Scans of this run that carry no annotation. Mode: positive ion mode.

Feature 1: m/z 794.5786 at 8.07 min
[126.0304, 7]
[138.0298, 29]
[144.0420, 8]
[168.0433, 21]
[186.0566, 15]
[204.0708, 16]
[226.0528, 22]
[244.0637, 7]
[254.9631, 9]
[284.0993, 16]
[524.3165, 135]
[525.3198, 42]
[526.3277, 11]
[538.3349, 12]
[552.3489, 87]
[553.3534, 31]
[792.9547, 9]
[794.5784, 1000]

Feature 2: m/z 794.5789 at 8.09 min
[126.0282, 23]
[138.0312, 42]
[144.0424, 16]
[168.0436, 13]
[186.0563, 13]
[226.0545, 21]
[244.0637, 10]
[284.1019, 15]
[299.2502, 9]
[524.3160, 168]
[525.3188, 39]
[526.3191, 9]
[538.3336, 15]
[552.3467, 88]
[553.3505, 17]
[612.4124, 9]
[792.9453, 17]
[794.5789, 1000]

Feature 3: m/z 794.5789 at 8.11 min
[126.0278, 15]
[138.0304, 32]
[144.0409, 21]
[168.0444, 27]
[186.0564, 21]
[204.0677, 18]
[226.0523, 12]
[244.0647, 8]
[519.2542, 8]
[524.3174, 152]
[525.3198, 38]
[526.3172, 7]
[538.3317, 14]
[552.3489, 95]
[553.3543, 21]
[554.3671, 14]
[792.9451, 13]
[794.5801, 1000]

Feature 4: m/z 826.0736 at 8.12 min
[415.9279, 32]
[438.2843, 28]
[473.9740, 43]
[551.7032, 32]
[571.0496, 28]
[641.4373, 34]
[686.4398, 55]
[811.0601, 57]
[811.3152, 96]
[811.5637, 123]
[811.8176, 72]
[812.0623, 30]
[822.3212, 39]
[822.5711, 101]
[822.8132, 57]
[822.9572, 33]
[823.0733, 31]
[826.0706, 1000]

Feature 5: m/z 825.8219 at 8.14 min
[438.2821, 32]
[473.9731, 38]
[512.6734, 29]
[554.3670, 29]
[612.4066, 24]
[641.4267, 27]
[686.4358, 89]
[728.4965, 22]
[796.5488, 24]
[811.0637, 36]
[811.3056, 73]
[811.5579, 78]
[811.8207, 64]
[812.0533, 26]
[822.3077, 47]
[822.5745, 115]
[822.8193, 49]
[825.8199, 1000]

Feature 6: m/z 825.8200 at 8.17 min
[380.2402, 29]
[551.7025, 26]
[686.4409, 112]
[687.4370, 23]
[728.4898, 27]
[793.1544, 59]
[796.8020, 35]
[811.0540, 53]
[811.3069, 81]
[811.5622, 94]
[811.8082, 60]
[822.0587, 29]
[822.3108, 53]
[822.5670, 86]
[822.8158, 62]
[823.0811, 55]
[823.3290, 27]
[825.8214, 1000]

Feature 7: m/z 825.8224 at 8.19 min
[474.3159, 27]
[583.3897, 29]
[670.4590, 30]
[685.4468, 29]
[686.4397, 122]
[687.4440, 47]
[811.0615, 32]
[811.3101, 67]
[811.5531, 73]
[811.8154, 61]
[812.0696, 43]
[822.0722, 41]
[822.3145, 74]
[822.5687, 66]
[822.8220, 51]
[823.0651, 53]
[823.5635, 28]
[825.8217, 1000]

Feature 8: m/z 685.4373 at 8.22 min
[685.4368, 1000]

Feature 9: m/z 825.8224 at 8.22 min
[435.2791, 36]
[493.6616, 42]
[551.3657, 37]
[583.8962, 37]
[670.4490, 33]
[685.4367, 62]
[686.4401, 377]
[687.4502, 119]
[699.9767, 34]
[793.1555, 31]
[811.0576, 60]
[811.5566, 105]
[811.8118, 81]
[812.0655, 40]
[822.3179, 73]
[822.5672, 103]
[822.8162, 50]
[825.8217, 1000]

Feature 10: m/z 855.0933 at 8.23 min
[686.4370, 141]
[687.4422, 135]
[811.3098, 260]
[811.5571, 163]
[825.8229, 258]
[826.0699, 240]
[840.0811, 617]
[840.3353, 1000]
[840.5820, 821]
[840.8344, 429]
[841.0818, 314]
[851.0856, 221]
[851.3374, 349]
[851.5889, 944]
[851.8405, 534]
[852.0894, 251]
[852.3413, 149]
[855.0955, 951]

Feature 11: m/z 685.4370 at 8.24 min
[685.4366, 1000]

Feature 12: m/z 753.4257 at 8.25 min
[88.0811, 166]
[519.2572, 21]
[685.4357, 1000]
[686.4398, 504]
[687.4435, 119]
[688.4472, 21]

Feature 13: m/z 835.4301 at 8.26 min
[173.0574, 31]
[685.4370, 1000]
[686.4395, 470]
[687.4442, 118]
[797.0479, 27]

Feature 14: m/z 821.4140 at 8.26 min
[158.1316, 132]
[454.9641, 22]
[685.4365, 1000]
[686.4401, 461]
[687.4463, 115]
[688.4411, 21]

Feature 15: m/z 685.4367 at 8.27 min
[685.4366, 1000]

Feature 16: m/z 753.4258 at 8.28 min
[88.0814, 107]
[685.4363, 1000]
[686.4396, 434]
[687.4447, 111]

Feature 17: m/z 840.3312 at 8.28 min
[175.0127, 75]
[176.0459, 80]
[176.9924, 53]
[685.4375, 170]
[686.4391, 770]
[687.4442, 473]
[688.4476, 91]
[796.8053, 64]
[797.0503, 52]
[825.5709, 221]
[825.8198, 495]
[826.0729, 486]
[826.3252, 344]
[826.5722, 170]
[836.8301, 121]
[837.0764, 91]
[837.5845, 85]
[840.3345, 1000]

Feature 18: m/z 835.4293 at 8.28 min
[173.0565, 23]
[685.4364, 1000]
[686.4394, 492]
[687.4427, 113]
[796.7989, 20]

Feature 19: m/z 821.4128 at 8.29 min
[158.1314, 125]
[612.4163, 22]
[685.4363, 1000]
[686.4396, 475]
[687.4449, 109]
[688.4468, 31]

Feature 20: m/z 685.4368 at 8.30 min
[685.4366, 1000]

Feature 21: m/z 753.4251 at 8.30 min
[88.0812, 99]
[685.4365, 1000]
[686.4390, 505]
[687.4421, 113]
[688.4485, 23]

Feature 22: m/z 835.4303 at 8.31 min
[173.0567, 30]
[685.4362, 1000]
[686.4405, 473]
[687.4424, 115]

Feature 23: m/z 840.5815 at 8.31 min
[175.0146, 100]
[176.9918, 84]
[685.4349, 137]
[686.4419, 429]
[687.4431, 622]
[688.4460, 101]
[796.5526, 67]
[796.8010, 69]
[825.5688, 270]
[825.8232, 473]
[826.0732, 525]
[826.3190, 402]
[826.5732, 152]
[826.8379, 69]
[836.8296, 78]
[837.0776, 108]
[837.5746, 68]
[840.5825, 1000]

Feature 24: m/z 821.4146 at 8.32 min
[158.1317, 115]
[685.4366, 1000]
[686.4394, 488]
[687.4434, 105]

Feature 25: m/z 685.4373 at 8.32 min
[685.4372, 1000]

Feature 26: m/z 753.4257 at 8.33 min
[88.0814, 77]
[685.4362, 1000]
[686.4403, 482]
[687.4402, 109]
[688.4496, 21]

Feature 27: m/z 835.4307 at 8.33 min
[173.0584, 32]
[175.0124, 21]
[685.4364, 1000]
[686.4391, 442]
[687.4420, 115]

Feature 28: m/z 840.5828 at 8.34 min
[175.0138, 52]
[176.9928, 65]
[685.4366, 157]
[686.4402, 414]
[687.4416, 598]
[688.4523, 99]
[796.8053, 61]
[797.0515, 57]
[825.5728, 276]
[825.8245, 498]
[826.0764, 371]
[826.3240, 253]
[826.5772, 179]
[826.8245, 70]
[836.8248, 54]
[837.0843, 68]
[837.5806, 50]
[840.5823, 1000]

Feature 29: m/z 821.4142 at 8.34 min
[158.1309, 112]
[685.4361, 1000]
[686.4399, 479]
[687.4453, 102]

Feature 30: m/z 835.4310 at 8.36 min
[685.4374, 1000]
[686.4406, 483]
[687.4431, 121]

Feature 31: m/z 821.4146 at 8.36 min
[158.1320, 97]
[685.4375, 1000]
[686.4413, 472]
[687.4444, 123]

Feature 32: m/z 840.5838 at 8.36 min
[175.0120, 59]
[176.0451, 60]
[176.9924, 96]
[685.4363, 170]
[686.4395, 456]
[687.4420, 624]
[688.4415, 105]
[796.5503, 41]
[796.8041, 57]
[797.0512, 69]
[825.5767, 230]
[825.8199, 419]
[826.0734, 334]
[826.3231, 256]
[826.5712, 138]
[826.8286, 63]
[837.0784, 46]
[840.5833, 1000]

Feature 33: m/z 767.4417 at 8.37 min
[101.0423, 46]
[102.0991, 316]
[685.4375, 1000]
[686.4413, 545]
[687.4449, 122]
[688.4472, 23]

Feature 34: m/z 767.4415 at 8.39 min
[101.0415, 21]
[102.0988, 242]
[685.4365, 1000]
[686.4412, 509]
[687.4440, 122]
[688.4443, 30]

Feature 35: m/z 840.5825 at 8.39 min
[175.0138, 120]
[176.0433, 85]
[176.9927, 198]
[435.2882, 61]
[685.4371, 323]
[686.4404, 789]
[687.4454, 942]
[688.4442, 241]
[825.5654, 260]
[825.8232, 468]
[826.0752, 394]
[826.3192, 320]
[826.5749, 185]
[836.8328, 73]
[837.0786, 58]
[837.3184, 56]
[837.5793, 54]
[840.5824, 1000]

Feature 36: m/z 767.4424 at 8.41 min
[102.0988, 227]
[103.1009, 21]
[685.4373, 1000]
[686.4391, 481]
[687.4429, 120]

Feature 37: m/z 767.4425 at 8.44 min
[101.0423, 25]
[102.0988, 318]
[685.4371, 1000]
[686.4404, 488]
[687.4422, 88]

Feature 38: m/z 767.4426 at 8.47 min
[101.0413, 56]
[102.0992, 374]
[103.1032, 24]
[685.4360, 1000]
[686.4392, 480]
[687.4435, 97]
[688.4441, 26]

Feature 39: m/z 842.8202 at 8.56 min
[641.9383, 26]
[699.4806, 26]
[796.7976, 30]
[797.0499, 43]
[811.8121, 48]
[822.3178, 29]
[825.5731, 177]
[825.8262, 335]
[826.0759, 321]
[826.3235, 192]
[826.5729, 103]
[826.8302, 59]
[827.0759, 34]
[840.0836, 505]
[840.3359, 1000]
[840.5864, 938]
[840.8359, 732]
[841.0864, 312]

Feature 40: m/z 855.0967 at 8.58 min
[811.3129, 145]
[811.5560, 118]
[825.8260, 160]
[826.0764, 127]
[826.3253, 149]
[837.0914, 119]
[840.0848, 402]
[840.3375, 837]
[840.5877, 698]
[840.8364, 479]
[841.0847, 217]
[841.3333, 157]
[851.0920, 133]
[851.3456, 593]
[851.5932, 585]
[851.8391, 521]
[852.0914, 331]
[855.0963, 1000]

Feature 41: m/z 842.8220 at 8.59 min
[796.5547, 24]
[796.7990, 46]
[797.3041, 33]
[822.5682, 37]
[822.8243, 27]
[825.5682, 207]
[825.8240, 336]
[826.0737, 251]
[826.3269, 214]
[826.5751, 122]
[826.8304, 76]
[827.0789, 25]
[839.7653, 24]
[840.0820, 501]
[840.3339, 1000]
[840.5850, 940]
[840.8367, 661]
[841.0878, 436]

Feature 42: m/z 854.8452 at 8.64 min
[811.3147, 150]
[811.5652, 96]
[825.8203, 186]
[826.0815, 168]
[836.8207, 88]
[840.0840, 467]
[840.3359, 992]
[840.5883, 1000]
[840.8362, 547]
[841.0880, 389]
[841.3328, 118]
[851.0948, 415]
[851.3403, 643]
[851.5911, 794]
[851.8368, 575]
[852.0936, 323]
[852.3465, 220]
[854.8434, 845]

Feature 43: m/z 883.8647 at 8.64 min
[493.3274, 93]
[825.5711, 200]
[825.8236, 272]
[826.0745, 275]
[826.3217, 114]
[826.5719, 118]
[840.0803, 368]
[840.3327, 700]
[840.5856, 672]
[840.8329, 490]
[841.0828, 138]
[841.3323, 105]
[851.3361, 128]
[854.5939, 115]
[862.8459, 88]
[865.8428, 184]
[880.8571, 108]
[883.8662, 1000]

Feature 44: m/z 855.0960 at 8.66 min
[811.8189, 153]
[825.8245, 146]
[826.0767, 179]
[826.3267, 147]
[840.0804, 425]
[840.3360, 774]
[840.5859, 924]
[840.8363, 674]
[841.0820, 265]
[841.3365, 169]
[851.0824, 157]
[851.3411, 614]
[851.5916, 597]
[851.8442, 655]
[852.0944, 206]
[852.3473, 135]
[852.5850, 134]
[855.0969, 1000]

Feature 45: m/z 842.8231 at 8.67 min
[796.5451, 27]
[796.8055, 25]
[797.0505, 29]
[822.5733, 30]
[825.5729, 173]
[825.8267, 228]
[826.0756, 231]
[826.3301, 161]
[826.5707, 100]
[826.8279, 61]
[839.5756, 35]
[839.8140, 24]
[840.0830, 498]
[840.3344, 1000]
[840.5859, 880]
[840.7570, 26]
[840.8361, 593]
[841.0872, 366]

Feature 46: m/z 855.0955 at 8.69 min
[811.3127, 179]
[811.5638, 185]
[825.5759, 146]
[825.8214, 177]
[826.0829, 172]
[826.3323, 126]
[840.0844, 314]
[840.3345, 917]
[840.5844, 852]
[840.8318, 559]
[841.0866, 335]
[851.0865, 130]
[851.3407, 619]
[851.5951, 642]
[851.8447, 463]
[852.1003, 188]
[852.3361, 156]
[855.0978, 1000]

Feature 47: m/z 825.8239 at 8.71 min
[435.2772, 39]
[454.9636, 35]
[467.3055, 34]
[612.4178, 34]
[685.4383, 44]
[686.4420, 165]
[687.4443, 49]
[811.0565, 61]
[811.3116, 96]
[811.5597, 107]
[811.8148, 59]
[822.0682, 37]
[822.3207, 86]
[822.6088, 207]
[822.8229, 33]
[823.0652, 51]
[823.6113, 70]
[825.8237, 1000]

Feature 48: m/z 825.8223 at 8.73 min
[554.3694, 35]
[686.4403, 197]
[687.4416, 65]
[793.3538, 31]
[811.0564, 58]
[811.3067, 109]
[811.5618, 121]
[811.8137, 79]
[812.0646, 52]
[822.0652, 33]
[822.3151, 85]
[822.5999, 191]
[822.8207, 76]
[823.0765, 51]
[823.3560, 54]
[823.5627, 41]
[823.6182, 96]
[825.8211, 1000]

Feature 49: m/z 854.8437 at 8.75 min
[811.3120, 151]
[811.5622, 222]
[811.8120, 106]
[825.8201, 186]
[837.3300, 111]
[840.0809, 486]
[840.3331, 985]
[840.5839, 923]
[840.8333, 587]
[841.0841, 411]
[841.3362, 152]
[851.0944, 339]
[851.3397, 772]
[851.5916, 967]
[851.8397, 653]
[852.0897, 393]
[852.3366, 216]
[854.8427, 1000]

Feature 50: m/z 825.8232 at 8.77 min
[474.3105, 35]
[493.3230, 34]
[513.0085, 34]
[551.7014, 33]
[641.4333, 37]
[686.4430, 157]
[687.4472, 46]
[811.0608, 72]
[811.3134, 99]
[811.5598, 93]
[811.8098, 55]
[822.0682, 45]
[822.3194, 81]
[822.6067, 157]
[822.8217, 61]
[823.0789, 34]
[823.6160, 68]
[825.8221, 1000]

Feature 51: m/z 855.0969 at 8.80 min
[811.3105, 179]
[811.5667, 132]
[825.8282, 137]
[826.0709, 143]
[826.3271, 104]
[840.0869, 510]
[840.3344, 989]
[840.5872, 878]
[840.8373, 556]
[841.0910, 363]
[841.3367, 168]
[851.0930, 168]
[851.3417, 798]
[851.5918, 760]
[851.8389, 587]
[852.0924, 303]
[852.3463, 211]
[855.0966, 1000]

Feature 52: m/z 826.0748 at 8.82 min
[415.9368, 41]
[435.2816, 37]
[438.2814, 38]
[454.9655, 39]
[551.7150, 38]
[686.4443, 151]
[699.9763, 39]
[728.4918, 40]
[811.0560, 45]
[811.3124, 92]
[811.5675, 127]
[811.8201, 109]
[812.0660, 46]
[822.3231, 65]
[822.5736, 125]
[822.8199, 76]
[823.0744, 51]
[826.0743, 1000]

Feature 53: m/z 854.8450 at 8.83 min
[454.9619, 95]
[811.3116, 107]
[811.5637, 166]
[825.8247, 205]
[826.0738, 140]
[840.0814, 708]
[840.3325, 913]
[840.5861, 941]
[840.8365, 633]
[841.0840, 396]
[841.3376, 173]
[851.0911, 370]
[851.3422, 810]
[851.5906, 818]
[851.8427, 506]
[852.0938, 417]
[852.3560, 210]
[854.8478, 1000]

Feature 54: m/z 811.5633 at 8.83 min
[240.9546, 155]
[254.9673, 115]
[357.8881, 86]
[454.9630, 110]
[525.3446, 83]
[641.9335, 123]
[793.1497, 82]
[796.5436, 122]
[796.7968, 150]
[797.0515, 187]
[797.3057, 166]
[808.1497, 82]
[808.3521, 104]
[808.5388, 112]
[808.7498, 88]
[809.4672, 101]
[809.7050, 119]
[811.5607, 1000]

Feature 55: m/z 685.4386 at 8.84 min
[685.4380, 1000]

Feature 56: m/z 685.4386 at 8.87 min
[685.4385, 1000]

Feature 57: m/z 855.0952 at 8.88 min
[811.3054, 173]
[811.5637, 114]
[825.5764, 99]
[825.8210, 171]
[826.3309, 105]
[840.0837, 392]
[840.3348, 835]
[840.5814, 802]
[840.8329, 651]
[841.0887, 418]
[841.3419, 185]
[851.0862, 210]
[851.3367, 459]
[851.5905, 724]
[851.8394, 479]
[852.0933, 284]
[852.3603, 118]
[855.0967, 1000]

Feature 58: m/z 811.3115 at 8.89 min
[156.9659, 58]
[172.9582, 124]
[240.9517, 62]
[254.9668, 96]
[435.2742, 60]
[493.9854, 66]
[532.3614, 112]
[583.3866, 64]
[796.5587, 66]
[796.8066, 76]
[797.0602, 174]
[797.3096, 75]
[797.5585, 63]
[808.1614, 63]
[808.5563, 108]
[809.1461, 67]
[809.4500, 136]
[811.3146, 1000]

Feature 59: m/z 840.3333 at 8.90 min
[467.3004, 46]
[525.3475, 41]
[670.4578, 43]
[686.4460, 78]
[687.4446, 49]
[796.8008, 36]
[797.0499, 47]
[822.5703, 48]
[825.5750, 171]
[825.8206, 287]
[826.0738, 346]
[826.3251, 185]
[826.5739, 95]
[836.8279, 52]
[837.0765, 76]
[837.3349, 38]
[837.5824, 37]
[840.3322, 1000]

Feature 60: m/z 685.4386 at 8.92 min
[685.4382, 1000]

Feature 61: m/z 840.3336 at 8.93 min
[474.3100, 37]
[513.0126, 36]
[686.4393, 69]
[687.4407, 50]
[796.5514, 42]
[796.7988, 34]
[797.0529, 39]
[825.5750, 177]
[825.8237, 297]
[826.0743, 304]
[826.3268, 238]
[826.5745, 113]
[827.0771, 34]
[836.5842, 37]
[836.8294, 66]
[837.0828, 56]
[837.3356, 41]
[840.3355, 1000]

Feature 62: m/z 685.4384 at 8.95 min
[519.2604, 6]
[685.4384, 1000]

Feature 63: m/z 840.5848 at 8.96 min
[454.9611, 32]
[473.9789, 39]
[686.4406, 29]
[687.4553, 41]
[811.5610, 28]
[822.5665, 63]
[822.8168, 35]
[825.5699, 189]
[825.8234, 311]
[826.0737, 319]
[826.3249, 191]
[826.5745, 149]
[826.8265, 87]
[836.8376, 49]
[837.0805, 52]
[837.3365, 45]
[837.5787, 43]
[840.5833, 1000]

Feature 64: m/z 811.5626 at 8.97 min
[240.9535, 100]
[254.9690, 146]
[409.2577, 71]
[467.3036, 87]
[513.0134, 89]
[570.7139, 87]
[670.4393, 89]
[796.7956, 128]
[797.0463, 310]
[797.3099, 111]
[797.5558, 113]
[797.8060, 83]
[800.1427, 124]
[808.5466, 110]
[808.7523, 117]
[808.9526, 157]
[809.4524, 112]
[811.5624, 1000]

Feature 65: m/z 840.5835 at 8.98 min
[254.9669, 30]
[473.9786, 36]
[512.6683, 42]
[686.4437, 31]
[687.4424, 42]
[796.7997, 34]
[811.0549, 46]
[822.3105, 37]
[825.5698, 125]
[825.8232, 250]
[826.0725, 342]
[826.3262, 192]
[826.5737, 175]
[836.8281, 46]
[837.0837, 36]
[837.3375, 43]
[837.5826, 47]
[840.5825, 1000]

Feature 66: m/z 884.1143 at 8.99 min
[811.3072, 81]
[825.5596, 128]
[825.8232, 238]
[826.0740, 285]
[826.3280, 166]
[826.5728, 107]
[840.0834, 362]
[840.3336, 602]
[840.5831, 588]
[840.8331, 671]
[841.0843, 340]
[841.3262, 147]
[851.3317, 126]
[852.0748, 102]
[865.8580, 115]
[866.1047, 174]
[880.6055, 102]
[884.1140, 1000]

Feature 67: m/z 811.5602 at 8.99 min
[172.9592, 80]
[240.9550, 199]
[254.9725, 81]
[380.2402, 88]
[409.2516, 82]
[474.3193, 84]
[670.4476, 106]
[796.5547, 176]
[796.8037, 279]
[797.0475, 243]
[797.3012, 346]
[808.1442, 104]
[808.3437, 145]
[808.5585, 133]
[808.9410, 125]
[809.4673, 128]
[809.5415, 87]
[811.5632, 1000]

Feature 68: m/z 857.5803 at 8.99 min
[811.3161, 95]
[811.8157, 93]
[825.5739, 124]
[825.8218, 211]
[826.0687, 170]
[826.3290, 123]
[840.0793, 441]
[840.3316, 1000]
[840.5823, 874]
[840.8353, 415]
[841.0836, 210]
[841.3304, 110]
[854.5906, 521]
[854.8414, 810]
[855.0961, 900]
[855.3468, 536]
[855.5957, 370]
[855.8465, 181]

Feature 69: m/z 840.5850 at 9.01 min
[186.9761, 37]
[532.0216, 36]
[612.9109, 38]
[686.4391, 42]
[687.4432, 70]
[797.0546, 39]
[822.3239, 38]
[825.5735, 213]
[825.8235, 295]
[826.0731, 387]
[826.3282, 224]
[826.5762, 140]
[826.8320, 52]
[836.5797, 36]
[836.8268, 52]
[837.0792, 94]
[837.3290, 46]
[840.5839, 1000]

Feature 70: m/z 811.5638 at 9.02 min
[186.9750, 76]
[226.9370, 93]
[240.9526, 77]
[254.9681, 97]
[409.2574, 74]
[435.2773, 101]
[554.3745, 84]
[583.9088, 69]
[786.5429, 70]
[796.5444, 148]
[796.7985, 202]
[797.0417, 107]
[797.3126, 167]
[797.8091, 72]
[800.1308, 80]
[808.5523, 107]
[809.4457, 114]
[811.5626, 1000]

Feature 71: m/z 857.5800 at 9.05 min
[811.3137, 155]
[825.5740, 167]
[825.8231, 235]
[826.0741, 225]
[826.3173, 166]
[840.0804, 607]
[840.3347, 856]
[840.5815, 696]
[840.8306, 546]
[841.0855, 261]
[841.3322, 140]
[841.5904, 112]
[854.5915, 479]
[854.8423, 1000]
[855.0916, 867]
[855.3474, 746]
[855.5959, 416]
[855.8473, 148]

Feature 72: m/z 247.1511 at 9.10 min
[83.0328, 47]
[107.0321, 50]
[124.0613, 1000]
[125.0634, 73]
[148.0637, 253]
[165.0913, 103]

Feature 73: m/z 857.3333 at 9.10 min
[811.3171, 123]
[811.5591, 141]
[811.8157, 108]
[825.5787, 206]
[825.8279, 180]
[826.0731, 160]
[826.3293, 135]
[840.0825, 370]
[840.3337, 852]
[840.5837, 809]
[840.8351, 798]
[841.0833, 309]
[841.3376, 174]
[854.5958, 579]
[854.8427, 908]
[855.0941, 1000]
[855.3478, 828]
[855.5978, 367]

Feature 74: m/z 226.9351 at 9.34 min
[90.9462, 1000]
[124.0613, 155]
[158.9440, 39]

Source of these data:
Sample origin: Paenibacillus
Acquired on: impact HD
Treatment: no additive
Time: 48 h
Material: bacterial culture extract
Medium: Nutrient Broth
Dataset: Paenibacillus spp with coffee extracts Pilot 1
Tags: Paenibacillus, Coffee
Accession: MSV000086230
